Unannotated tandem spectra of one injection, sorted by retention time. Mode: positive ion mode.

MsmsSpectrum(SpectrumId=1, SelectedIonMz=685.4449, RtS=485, peaks=[(99.0878,18),(103.0466,11),(115.0810,8),(117.0976,53),(147.0714,11),(157.1097,15),(157.1283,15),(172.0952,9),(175.1378,38),(186.1290,15),(233.1786,18),(255.1637,8),(313.2010,14),(331.2118,14),(361.1858,18),(371.2443,11),(389.2534,17),(419.2269,17),(447.2974,15),(477.2678,26),(478.2821,10),(535.3072,19),(593.3528,15),(594.3550,9),(651.3909,27),(656.4467,15),(656.9453,17),(685.4451,999)])

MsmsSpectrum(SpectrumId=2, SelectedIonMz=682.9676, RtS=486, peaks=[(87.0501,203),(103.0446,412),(115.0815,224),(117.0981,999),(131.0756,179),(147.0719,163),(157.1080,290),(157.1267,253),(172.0937,219),(175.1375,479),(176.1412,201),(186.1294,244),(205.1121,303),(233.1772,465),(255.1602,235),(313.2024,256),(361.1873,283),(389.2534,414),(419.2275,414),(447.3001,306),(477.2704,298),(535.3148,294),(536.3077,160),(593.3491,399),(651.3896,237),(656.4365,229),(679.4616,399),(680.4777,177)])

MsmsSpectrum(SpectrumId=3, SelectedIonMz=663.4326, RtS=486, peaks=[(99.0870,11),(103.0462,17),(117.0961,31),(131.0778,8),(157.1102,11),(157.1255,17),(175.1380,32),(176.1429,8),(186.1317,10),(233.1809,11),(255.1579,8),(313.2021,8),(331.2120,8),(371.2426,12),(375.2016,16),(389.2544,24),(429.2802,8),(433.2426,22),(447.2883,15),(448.2950,9),(491.2820,20),(549.3271,15),(550.3309,8),(607.3671,15),(627.4058,9),(634.4288,15),(661.4640,32),(663.4323,999)])

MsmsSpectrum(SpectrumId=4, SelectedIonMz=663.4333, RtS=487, peaks=[(103.0463,19),(108.0948,13),(115.0769,7),(117.0978,43),(131.0753,8),(157.1102,16),(157.1276,12),(161.0867,10),(175.1357,26),(186.1285,8),(233.1785,10),(313.2054,19),(317.1628,9),(375.2032,21),(389.2512,15),(429.2851,8),(433.2433,32),(447.2966,16),(448.2978,7),(491.2843,29),(505.3421,9),(549.3253,20),(607.3658,13),(634.4315,18),(634.9339,9),(635.4337,11),(661.4585,30),(663.4310,999)])

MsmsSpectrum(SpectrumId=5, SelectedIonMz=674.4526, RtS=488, peaks=[(99.0885,294),(103.0458,421),(115.0819,398),(117.0970,999),(157.1087,224),(157.1276,546),(172.0952,207),(175.1381,799),(191.1346,254),(233.1788,314),(313.2082,256),(331.2095,262),(361.1868,324),(389.2510,249),(419.2303,349),(429.2858,324),(477.2714,389),(535.3115,588),(593.3521,645),(615.7382,249),(642.4230,281),(651.3884,326),(670.9136,613),(671.4178,862),(671.9117,404),(672.4212,531),(672.9280,242)])

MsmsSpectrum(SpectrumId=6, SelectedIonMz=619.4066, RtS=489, peaks=[(99.0875,29),(117.0967,40),(131.0762,73),(157.1293,27),(175.1380,43),(186.1307,27),(233.1793,23),(337.2406,55),(389.2587,35),(447.2874,35),(505.3410,37),(563.3823,34),(577.3607,23),(578.3649,24),(583.3956,327),(583.8967,325),(584.3990,105),(584.8948,48),(585.3950,24),(596.7350,24),(608.3834,28),(616.0481,26),(616.3951,50),(616.7286,24),(617.4036,53),(619.4045,999)])

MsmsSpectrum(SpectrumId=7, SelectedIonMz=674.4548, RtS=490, peaks=[(99.0851,204),(103.0450,170),(117.0978,720),(131.0753,196),(157.1237,174),(175.1393,415),(186.1290,176),(205.1106,204),(233.1794,446),(255.1650,296),(331.2088,162),(361.1885,257),(371.2437,349),(447.2942,204),(477.2694,176),(535.3037,162),(536.3128,213),(593.3523,221),(637.4382,172),(641.4116,249),(650.3826,164),(651.3940,342),(670.9282,686),(671.4257,999),(671.9284,434),(672.3837,189),(672.4260,357),(672.4926,181)])

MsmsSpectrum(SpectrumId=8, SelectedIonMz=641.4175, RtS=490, peaks=[(87.0498,15),(115.0824,22),(117.0615,20),(117.0972,73),(131.0773,18),(157.1286,20),(175.1391,44),(233.1758,14),(255.1625,23),(313.2050,18),(331.2120,15),(389.2184,23),(389.2484,19),(447.2606,15),(447.2932,15),(487.3240,11),(505.3107,20),(563.3464,18),(581.3865,18),(581.7131,16),(586.0601,14),(605.4093,16),(605.9118,18),(612.4147,46),(612.9180,31),(621.3842,15),(622.4282,12),(641.4207,999)])

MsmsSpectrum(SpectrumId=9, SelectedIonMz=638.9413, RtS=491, peaks=[(99.0897,212),(115.0809,377),(117.0610,270),(117.0970,888),(157.1063,225),(157.1268,272),(175.1390,999),(186.1271,317),(233.1769,424),(331.1790,212),(331.2098,197),(371.2448,197),(389.2243,340),(429.2400,171),(447.2567,295),(505.3026,391),(581.3852,270),(605.3995,210),(612.4216,698),(612.9172,443),(621.3841,300),(635.4211,336),(635.7239,169),(636.0773,297),(636.4165,285),(637.3826,205),(637.4243,214)])

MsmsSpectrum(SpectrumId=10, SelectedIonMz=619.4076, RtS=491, peaks=[(81.0395,30),(99.0873,31),(103.0815,41),(117.0971,55),(131.0766,155),(175.1391,49),(291.2218,36),(337.2400,83),(389.2565,39),(443.2560,34),(447.2973,35),(461.2733,44),(583.3977,343),(583.8986,271),(584.3972,72),(596.7278,39),(616.0626,39),(616.3865,54),(617.3998,48),(617.4353,62),(619.4036,999)])

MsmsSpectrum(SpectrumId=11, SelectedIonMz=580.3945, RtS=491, peaks=[(115.0820,501),(117.0979,999),(157.1098,305),(175.1393,370),(232.1320,174),(233.1786,252),(313.2077,326),(327.1788,174),(331.2126,326),(389.2532,961),(390.2595,262),(403.2382,201),(447.2947,578),(505.3394,339),(506.3438,218),(520.3167,190),(539.3091,207),(561.3695,188),(563.3727,252)])

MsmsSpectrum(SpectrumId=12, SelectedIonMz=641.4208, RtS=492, peaks=[(99.0867,13),(115.0807,10),(117.0597,13),(117.0971,31),(133.0927,10),(157.1090,7),(157.1264,8),(175.1033,7),(175.1376,35),(233.1819,11),(331.1810,10),(331.2042,11),(389.2148,20),(389.2531,13),(447.2571,21),(447.2969,18),(448.2602,9),(487.3168,10),(505.3020,19),(506.3125,8),(563.3400,24),(581.3766,8),(581.7186,13),(605.4072,9),(612.4179,44),(612.9210,25),(621.3897,15),(641.4202,999)])

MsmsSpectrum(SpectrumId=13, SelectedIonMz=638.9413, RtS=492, peaks=[(81.0385,157),(87.0503,166),(115.0819,221),(117.0622,428),(117.0980,889),(157.1084,214),(157.1270,208),(175.1391,482),(233.1764,178),(313.1695,172),(313.1972,338),(331.1756,243),(331.2146,297),(389.2259,463),(447.2594,509),(505.3065,238),(506.3055,151),(563.3447,288),(564.3431,270),(612.4105,999),(612.9210,445),(613.4103,161),(621.3854,351),(622.3867,161),(635.4251,425),(635.7311,232),(636.0653,271),(636.4186,145)])

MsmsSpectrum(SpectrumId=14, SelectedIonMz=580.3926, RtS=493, peaks=[(115.0837,305),(117.0964,999),(131.0758,260),(157.1281,395),(175.1374,510),(233.1778,311),(313.2018,691),(331.2108,341),(371.2405,413),(389.2536,595),(447.2953,600),(481.2661,350),(505.3363,688),(506.3332,438),(539.2989,284),(563.3755,420),(577.3646,305),(578.3361,320)])

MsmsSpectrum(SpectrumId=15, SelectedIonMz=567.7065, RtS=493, peaks=[(89.0648,45),(115.0829,40),(117.0985,81),(133.0928,47),(145.0932,59),(157.1257,43),(166.0978,47),(175.1376,97),(177.1172,55),(255.1607,45),(313.2021,63),(331.2107,101),(371.2430,67),(389.2548,85),(429.2838,58),(433.2658,62),(437.2385,56),(447.2932,101),(491.3076,68),(505.3447,52),(520.3284,46),(553.3186,56),(554.3234,45),(565.3669,75),(565.4409,39),(565.6724,52),(567.7026,999)])

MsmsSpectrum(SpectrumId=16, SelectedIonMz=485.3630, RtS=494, peaks=[(483.3770,131),(485.3625,999)])

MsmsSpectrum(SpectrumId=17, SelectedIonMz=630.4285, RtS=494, peaks=[(89.0660,216),(115.0835,459),(117.0614,999),(117.0973,391),(133.0933,311),(157.1279,329),(175.1017,308),(175.1382,550),(233.1783,271),(255.1650,222),(313.1985,313),(331.1781,274),(331.2078,342),(389.2189,819),(447.2597,900),(448.2655,417),(505.3044,657),(563.3427,788),(564.3542,347),(591.3834,256),(621.3848,830),(622.3909,222),(623.3736,203),(626.9042,597),(627.4076,295),(627.4604,211),(627.9050,264)])

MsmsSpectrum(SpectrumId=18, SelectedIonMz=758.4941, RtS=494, peaks=[(87.0514,14),(99.0866,24),(103.0457,17),(115.0823,17),(117.0971,82),(131.0740,14),(157.1096,21),(157.1297,22),(158.0796,16),(175.1381,53),(186.1303,33),(215.1507,15),(233.1802,26),(313.2036,21),(331.2110,12),(389.2552,15),(391.1989,21),(429.2870,11),(447.2887,20),(449.2365,16),(505.3329,20),(507.2835,24),(565.3273,14),(623.3646,30),(681.4078,22),(729.4912,15),(739.4426,32),(758.4927,999)])

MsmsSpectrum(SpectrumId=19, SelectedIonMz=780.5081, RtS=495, peaks=[(81.0399,15),(99.0867,17),(103.0454,16),(115.0806,13),(117.0970,96),(131.0769,16),(133.0905,13),(157.1098,45),(175.1373,47),(180.0879,13),(186.1290,24),(233.1798,35),(313.2017,23),(319.1444,13),(331.2103,17),(377.1806,26),(389.2543,38),(447.2943,26),(493.2670,32),(505.3324,30),(551.3044,14),(609.3482,24),(667.3864,24),(725.4275,31),(726.4449,14),(778.5278,15),(778.8680,36),(780.5063,999)])

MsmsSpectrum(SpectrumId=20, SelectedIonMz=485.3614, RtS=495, peaks=[(483.3809,128),(485.3607,999)])

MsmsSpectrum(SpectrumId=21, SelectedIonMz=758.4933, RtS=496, peaks=[(99.0873,25),(103.0444,12),(115.0830,13),(117.0969,53),(133.0921,14),(157.1078,28),(157.1279,28),(158.0828,12),(175.1388,44),(186.1302,31),(215.1482,13),(233.1779,29),(313.2018,24),(331.2126,14),(333.1454,12),(371.2422,14),(389.2548,28),(391.1965,18),(447.2953,26),(449.2397,20),(505.3352,24),(507.2793,21),(565.3168,16),(623.3642,26),(681.4097,25),(739.4495,26),(740.4429,12),(758.4926,999)])

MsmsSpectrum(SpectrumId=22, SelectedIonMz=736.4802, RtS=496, peaks=[(87.0516,11),(99.0876,14),(108.0930,15),(117.0967,78),(157.1103,24),(175.1378,53),(186.1297,26),(215.1484,20),(233.1777,35),(234.1820,11),(255.1638,9),(313.2028,16),(347.1709,11),(371.2459,13),(389.2533,26),(405.2138,21),(447.2962,23),(463.2533,19),(505.3340,15),(521.2949,24),(563.3701,10),(579.3303,19),(637.3755,21),(638.3887,19),(695.4149,29),(696.4229,11),(707.4752,11),(736.4794,999)])

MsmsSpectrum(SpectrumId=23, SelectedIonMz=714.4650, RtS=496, peaks=[(81.0388,9),(87.0507,10),(99.0869,17),(103.0457,16),(117.0956,43),(147.0696,13),(157.1237,17),(175.1376,46),(186.1287,15),(205.1116,11),(215.1485,12),(233.1786,21),(291.2200,10),(313.2028,17),(331.2128,13),(361.1849,11),(389.2547,15),(419.2276,24),(447.2973,24),(477.2690,21),(505.3329,15),(535.3097,15),(593.3577,14),(651.3947,25),(685.4686,10),(709.4339,25),(710.4404,12),(714.4655,999)])

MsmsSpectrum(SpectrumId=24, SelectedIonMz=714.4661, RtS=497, peaks=[(81.0386,9),(99.0853,10),(103.0446,15),(115.0809,15),(117.0965,44),(147.0717,12),(157.1092,23),(157.1255,19),(175.1373,45),(186.1292,18),(233.1799,21),(255.1634,9),(313.1997,18),(331.2150,13),(361.1860,21),(371.2441,12),(389.2542,18),(419.2230,21),(447.2921,23),(477.2694,19),(505.3346,16),(535.3094,19),(593.3514,18),(651.3950,21),(685.4576,10),(709.4366,24),(710.4371,9),(714.4665,999)])

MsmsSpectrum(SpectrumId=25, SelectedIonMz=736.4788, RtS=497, peaks=[(99.0871,14),(103.0446,19),(115.0820,16),(117.0971,68),(157.1098,30),(157.1274,24),(165.0882,11),(175.1390,47),(176.1414,13),(186.1302,25),(215.1495,11),(233.1790,22),(291.2164,11),(313.2004,21),(347.1711,15),(389.2555,19),(390.2593,11),(405.2104,16),(447.2949,25),(463.2510,21),(505.3373,17),(521.2958,20),(579.3364,22),(637.3727,27),(638.3852,14),(695.4182,28),(696.4244,12),(736.4784,999)])

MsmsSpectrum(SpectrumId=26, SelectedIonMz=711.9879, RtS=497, peaks=[(99.0881,205),(103.0437,324),(108.0925,203),(115.0824,297),(117.0972,999),(147.0718,138),(157.1091,336),(157.1270,248),(175.1382,683),(186.1294,269),(205.1125,166),(233.1790,335),(313.2050,201),(361.1861,301),(371.2448,153),(389.2536,329),(419.2299,306),(447.2917,301),(448.3011,167),(477.2639,166),(535.3126,165),(593.3543,262),(651.3894,251),(685.4548,135),(685.9719,153),(708.4545,173),(709.4407,322),(710.4322,182)])

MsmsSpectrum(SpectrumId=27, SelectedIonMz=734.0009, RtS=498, peaks=[(87.0501,327),(99.0874,266),(103.0464,335),(108.0934,208),(115.0833,378),(117.0965,999),(157.1114,336),(157.1280,392),(175.1390,606),(186.1291,247),(233.1790,493),(313.1995,267),(331.2063,217),(389.2507,440),(405.2122,280),(447.2907,326),(463.2515,224),(505.3362,278),(521.2971,271),(563.3760,240),(579.3316,239),(637.3742,493),(695.4218,502),(707.4704,252),(707.9842,206),(729.9912,238),(730.4919,914),(730.9961,428)])

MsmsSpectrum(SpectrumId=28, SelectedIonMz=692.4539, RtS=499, peaks=[(87.0508,10),(99.0869,8),(103.0447,20),(108.0920,10),(117.0964,56),(157.1080,16),(157.1266,16),(161.0871,11),(175.1368,49),(186.1301,20),(233.1789,18),(313.2039,16),(331.2124,11),(375.2021,25),(376.2076,9),(389.2538,22),(433.2438,28),(447.2935,11),(491.2839,17),(505.3338,10),(549.3269,19),(607.3679,22),(608.3758,9),(663.4453,15),(665.4158,17),(666.4134,11),(689.4431,10),(692.4539,999)])

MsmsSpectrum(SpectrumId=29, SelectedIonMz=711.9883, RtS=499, peaks=[(87.0493,487),(99.0862,321),(103.0452,617),(115.0815,428),(117.0973,999),(157.1088,470),(157.1262,553),(172.0937,258),(175.1380,985),(186.1292,429),(205.1110,403),(233.1800,734),(255.1579,248),(313.2003,378),(331.2141,249),(361.1851,396),(389.2531,587),(419.2270,501),(447.2976,436),(477.2675,497),(535.3052,544),(593.3530,521),(651.3973,636),(708.4767,759),(708.7934,455),(708.9861,282),(709.1248,477),(709.4362,636)])

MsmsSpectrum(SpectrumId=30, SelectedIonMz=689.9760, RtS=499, peaks=[(87.0499,178),(99.0865,186),(103.0455,417),(108.0921,143),(117.0980,999),(157.1143,225),(175.1367,801),(176.1421,145),(179.1024,204),(186.1309,341),(215.1486,227),(233.1801,365),(234.1818,155),(313.2013,326),(331.2104,212),(375.2013,427),(389.2511,507),(390.2626,150),(433.2411,410),(447.2946,310),(491.2858,323),(549.3267,370),(607.3704,306),(663.4517,510),(663.9550,188),(665.4127,451),(686.4638,305),(687.4467,158)])

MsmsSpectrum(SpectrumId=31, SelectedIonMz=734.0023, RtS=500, peaks=[(87.0504,104),(103.0459,156),(108.0918,118),(115.0808,76),(117.0967,340),(131.0757,75),(133.0910,76),(157.1093,148),(175.1377,258),(186.1297,119),(215.1508,104),(233.1794,199),(291.2225,79),(313.2030,94),(331.2160,74),(347.1761,77),(389.2580,117),(405.2133,108),(447.2939,139),(463.2514,123),(521.2919,152),(579.3318,79),(637.3765,117),(695.4188,157),(729.9953,190),(730.4913,999),(730.9979,416),(731.4891,79)])

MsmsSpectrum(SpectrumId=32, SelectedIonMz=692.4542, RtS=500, peaks=[(87.0501,8),(99.0882,11),(103.0451,26),(117.0972,45),(157.1077,15),(157.1283,16),(161.0839,10),(175.1376,33),(186.1297,12),(233.1779,17),(313.1990,17),(317.1614,11),(331.2108,9),(375.2005,16),(389.2544,30),(433.2437,24),(447.2942,27),(491.2835,31),(505.3366,11),(549.3286,24),(550.3281,9),(563.3741,11),(607.3695,21),(663.4479,11),(663.9510,12),(665.4108,24),(689.4639,9),(692.4543,999)])

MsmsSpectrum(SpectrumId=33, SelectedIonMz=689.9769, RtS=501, peaks=[(81.0404,197),(99.0867,329),(103.0450,301),(115.0817,276),(117.0974,999),(157.1128,205),(157.1285,454),(175.1376,860),(186.1306,192),(215.1526,217),(233.1789,373),(255.1594,282),(313.2012,191),(331.2117,252),(371.2467,180),(375.2017,416),(389.2526,422),(433.2457,280),(447.2963,200),(491.2858,239),(505.3436,352),(549.3256,310),(607.3693,307),(663.4497,282),(663.9607,262),(665.4115,340),(686.4599,387),(686.9601,184)])

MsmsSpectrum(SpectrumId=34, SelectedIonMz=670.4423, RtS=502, peaks=[(81.0388,14),(87.0500,22),(108.0921,28),(115.0825,15),(117.0605,22),(117.0968,76),(131.0773,18),(133.0917,18),(157.1261,36),(175.1380,46),(177.1181,13),(186.1259,20),(233.1811,16),(291.2199,17),(313.2109,14),(371.2508,13),(389.2215,29),(447.2561,27),(447.2918,20),(505.2974,19),(563.3373,17),(603.4061,19),(621.3820,24),(641.4338,29),(641.9438,32),(668.0663,13),(668.4984,12),(670.4395,999)])

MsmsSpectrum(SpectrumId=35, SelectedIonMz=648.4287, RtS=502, peaks=[(87.0509,32),(99.0883,34),(115.0816,37),(117.0973,103),(131.0775,105),(157.1255,45),(175.1386,108),(389.2490,51),(403.2437,45),(447.2968,51),(586.0577,33),(586.3902,92),(586.7208,42),(590.7308,37),(591.0645,35),(612.4167,339),(612.9174,328),(613.4169,150),(613.9124,40),(621.4130,35),(645.0660,33),(645.4130,205),(645.4695,107),(645.7485,143),(646.0817,143),(646.4263,106),(646.4836,69),(648.4243,999)])

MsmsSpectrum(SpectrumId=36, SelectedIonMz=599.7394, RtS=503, peaks=[(87.0509,165),(89.0669,309),(99.0869,239),(115.0831,188),(117.0985,923),(133.0930,345),(157.1262,401),(175.1365,556),(177.1152,221),(255.1644,177),(313.2037,340),(331.2135,360),(371.2401,197),(389.2553,999),(390.2557,202),(397.2360,180),(426.2628,163),(447.2943,704),(481.2664,275),(484.2977,374),(487.3317,162),(505.3345,619),(539.3082,370),(542.3497,253),(563.3741,429),(571.3510,231),(597.3461,317),(597.6977,196)])

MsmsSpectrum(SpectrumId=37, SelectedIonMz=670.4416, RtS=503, peaks=[(99.0861,13),(115.0799,9),(117.0601,16),(117.0964,36),(133.0915,8),(157.1095,14),(157.1289,16),(175.1057,9),(175.1373,36),(186.1296,13),(233.1801,28),(255.1599,8),(313.2031,15),(331.2178,18),(371.2419,13),(389.2206,21),(389.2536,27),(447.2653,21),(505.3023,19),(505.3380,15),(506.3014,10),(563.3657,14),(621.3829,15),(641.4368,38),(641.9401,24),(642.4395,10),(667.7264,8),(670.4407,999)])

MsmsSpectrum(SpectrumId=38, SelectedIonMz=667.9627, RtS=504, peaks=[(87.0513,230),(99.0864,208),(115.0834,194),(117.0604,331),(117.0978,999),(157.1154,250),(175.1390,554),(177.1194,263),(186.1280,198),(233.1787,201),(313.1993,201),(331.2120,215),(389.2181,427),(389.2459,398),(447.2582,379),(447.2960,227),(505.3047,392),(506.3097,175),(563.3448,355),(621.3865,227),(641.4388,517),(641.9410,227),(664.4419,318),(664.7636,536),(665.0997,729),(665.4338,910),(665.7720,307),(666.0975,209)])

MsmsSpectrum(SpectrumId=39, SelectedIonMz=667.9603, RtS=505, peaks=[(117.0607,245),(117.0973,383),(157.1273,273),(175.1029,105),(175.1377,259),(233.1780,220),(255.1614,107),(313.2008,166),(331.1763,155),(371.2473,125),(389.2176,194),(389.2495,198),(447.2621,203),(447.2907,282),(448.2698,118),(505.3043,190),(563.3502,207),(621.3729,138),(641.4378,417),(641.9389,244),(664.4531,276),(664.7652,722),(664.9517,194),(665.0988,999),(665.4335,547),(665.7673,225),(666.1010,113),(666.4506,102)])

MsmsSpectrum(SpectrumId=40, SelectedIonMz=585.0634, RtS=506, peaks=[(115.0818,337),(117.0954,768),(133.0926,436),(157.1276,289),(175.1369,522),(177.1197,527),(233.1779,312),(313.2032,664),(331.2094,352),(371.2467,238),(389.2525,999),(404.7454,236),(429.2904,284),(437.2361,350),(447.2932,725),(491.3098,294),(495.2804,254),(505.3363,396),(519.2686,259),(553.3187,542),(563.3775,578),(564.3736,226),(581.7007,398),(582.0468,314),(582.3773,545),(583.3682,345),(583.4008,461)])

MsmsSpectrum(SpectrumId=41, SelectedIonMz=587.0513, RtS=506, peaks=[(87.0509,61),(89.0658,46),(117.0970,116),(133.0903,44),(175.1382,73),(313.1950,47),(331.2122,90),(389.2485,164),(429.2870,41),(433.2611,63),(437.2345,50),(447.3008,105),(491.3128,46),(505.3320,71),(519.2675,42),(520.3306,63),(553.3189,76),(563.3728,50),(578.3673,51),(584.3822,101),(584.8849,82),(585.0388,51),(585.3864,61),(587.0500,999)])

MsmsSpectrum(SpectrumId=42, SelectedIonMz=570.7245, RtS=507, peaks=[(89.0664,636),(115.0837,495),(117.0978,911),(133.0924,385),(157.1259,294),(175.1373,673),(233.1790,426),(313.2051,407),(371.2393,288),(389.2560,999),(393.2129,689),(437.2351,250),(447.2957,964),(451.2478,326),(469.2964,313),(498.8141,288),(505.3359,874),(506.3399,282),(509.3005,382),(527.3441,263),(563.3774,564),(567.3512,683),(567.8640,351),(568.3287,310),(568.3650,520)])

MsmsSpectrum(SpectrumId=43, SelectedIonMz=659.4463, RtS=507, peaks=[(87.0512,287),(108.0915,387),(115.0806,339),(117.0619,290),(117.0971,999),(133.0896,358),(157.1267,713),(175.1013,252),(175.1385,656),(186.1278,242),(233.1807,275),(255.1611,207),(371.2442,203),(389.2201,300),(389.2542,501),(447.2539,376),(447.2953,211),(505.3037,420),(563.3410,619),(564.3469,263),(579.3792,205),(607.4088,246),(621.3727,318),(655.9261,424),(656.4109,343),(656.9362,269),(657.4519,380),(659.4374,254)])

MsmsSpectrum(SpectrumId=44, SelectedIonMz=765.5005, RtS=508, peaks=[(99.0872,22),(103.0459,25),(108.0921,12),(115.0816,17),(117.0969,86),(157.1101,25),(157.1263,25),(175.1376,62),(186.1292,35),(215.1517,16),(233.1798,45),(255.1595,15),(313.2024,20),(331.2115,14),(347.1690,14),(371.2531,13),(389.2544,31),(405.2123,20),(447.2964,25),(463.2546,23),(521.2916,26),(563.3769,15),(579.3355,25),(637.3766,26),(695.4204,26),(753.4714,28),(754.4668,15),(765.4999,999)])

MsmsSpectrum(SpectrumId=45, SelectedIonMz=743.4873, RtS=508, peaks=[(81.0390,13),(87.0511,11),(103.0458,28),(115.0818,19),(117.0975,81),(131.0756,11),(157.1084,20),(157.1286,20),(175.1372,45),(186.1292,25),(215.1482,12),(233.1775,23),(331.2130,13),(361.1876,17),(371.2404,11),(389.2550,29),(390.2539,12),(419.2261,22),(447.2951,27),(477.2708,23),(505.3369,24),(535.3141,19),(563.3708,12),(593.3487,20),(651.3971,23),(652.3961,11),(709.4362,17),(743.4879,999)])

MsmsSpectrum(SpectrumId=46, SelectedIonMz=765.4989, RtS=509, peaks=[(99.0870,14),(103.0467,18),(115.0824,14),(117.0972,75),(157.1095,24),(157.1287,28),(175.1388,57),(177.1230,15),(186.1269,39),(215.1496,17),(233.1803,36),(313.2061,23),(347.1736,13),(371.2423,11),(389.2547,36),(405.2098,26),(447.2954,32),(463.2505,21),(505.3365,21),(521.2936,18),(563.3808,16),(579.3383,29),(637.3774,32),(695.4221,27),(696.4274,12),(736.5040,12),(753.4570,37),(765.5011,999)])

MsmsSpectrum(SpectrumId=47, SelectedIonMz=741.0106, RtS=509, peaks=[(99.0868,275),(103.0449,216),(115.0810,216),(117.0972,999),(157.1073,318),(157.1271,315),(175.1381,960),(186.1299,450),(205.1112,177),(233.1775,418),(255.1635,169),(291.2214,195),(313.2010,234),(361.1854,252),(389.2529,402),(419.2272,270),(447.2968,371),(477.2698,376),(505.3329,263),(535.3129,267),(563.3813,225),(593.3500,256),(651.3915,250),(652.3969,199),(709.4335,467),(714.9891,172),(737.4968,409),(738.4954,190)])

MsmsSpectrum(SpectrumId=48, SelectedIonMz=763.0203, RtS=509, peaks=[(87.0515,233),(99.0881,386),(103.0450,414),(115.0810,230),(117.0969,999),(157.1257,352),(175.1381,713),(186.1294,321),(233.1799,586),(313.2023,289),(331.2108,153),(347.1736,146),(371.2466,185),(389.2526,417),(405.2176,152),(447.2983,396),(463.2542,182),(505.3362,244),(521.2915,304),(579.3305,172),(637.3764,301),(695.4197,395),(736.4858,151),(753.4576,417),(754.4659,194),(759.5136,578),(760.0168,235),(760.5119,181)])

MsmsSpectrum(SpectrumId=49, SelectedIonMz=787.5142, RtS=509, peaks=[(87.0514,33),(99.0857,34),(103.0446,23),(115.0815,33),(117.0969,87),(133.0923,15),(157.1092,37),(157.1270,27),(158.0833,22),(175.1380,77),(186.1293,28),(233.1778,59),(244.1742,15),(313.2053,36),(331.2141,22),(333.1564,31),(371.2402,15),(389.2524,37),(447.2946,45),(449.2413,30),(505.3385,18),(507.2859,16),(563.3832,20),(623.3696,19),(681.4087,30),(739.4484,35),(785.0218,15),(787.5140,999)])

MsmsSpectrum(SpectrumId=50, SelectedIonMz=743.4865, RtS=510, peaks=[(87.0517,13),(99.0872,14),(103.0451,13),(108.0927,14),(115.0811,12),(117.0967,56),(157.1098,26),(175.1370,50),(186.1312,22),(205.1117,14),(233.1801,22),(313.2024,15),(331.2127,14),(361.1850,19),(371.2421,12),(389.2535,31),(419.2274,26),(447.2961,26),(477.2668,18),(505.3369,32),(535.3085,30),(563.3719,12),(593.3498,25),(651.3922,22),(652.3948,17),(709.4406,26),(714.4786,15),(743.4872,999)])

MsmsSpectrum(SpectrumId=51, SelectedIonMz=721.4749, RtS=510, peaks=[(87.0516,14),(99.0873,16),(103.0452,21),(115.0822,19),(117.0966,65),(157.1281,16),(161.0876,13),(175.1376,33),(186.1277,19),(215.1483,11),(233.1781,18),(255.1671,10),(313.2018,14),(331.2102,10),(371.2452,10),(375.2032,22),(389.2543,15),(433.2426,25),(447.2935,18),(491.2830,20),(505.3312,10),(549.3278,31),(563.3755,12),(607.3687,23),(665.4058,23),(692.9758,11),(718.4517,15),(721.4733,999)])

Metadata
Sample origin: Mus musculus
MS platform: impact
Preparation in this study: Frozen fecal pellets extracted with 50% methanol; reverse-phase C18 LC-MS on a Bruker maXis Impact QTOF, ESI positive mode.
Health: healthy
Time: day 14 post-infection
Latitude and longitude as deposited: 32.84 N, 117.26 W
Extract: 50% methanol
Infection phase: post
Material: feces
Method: LC-MS C18 positive ESI, maXis Impact
Treatment: uninfected control
MassIVE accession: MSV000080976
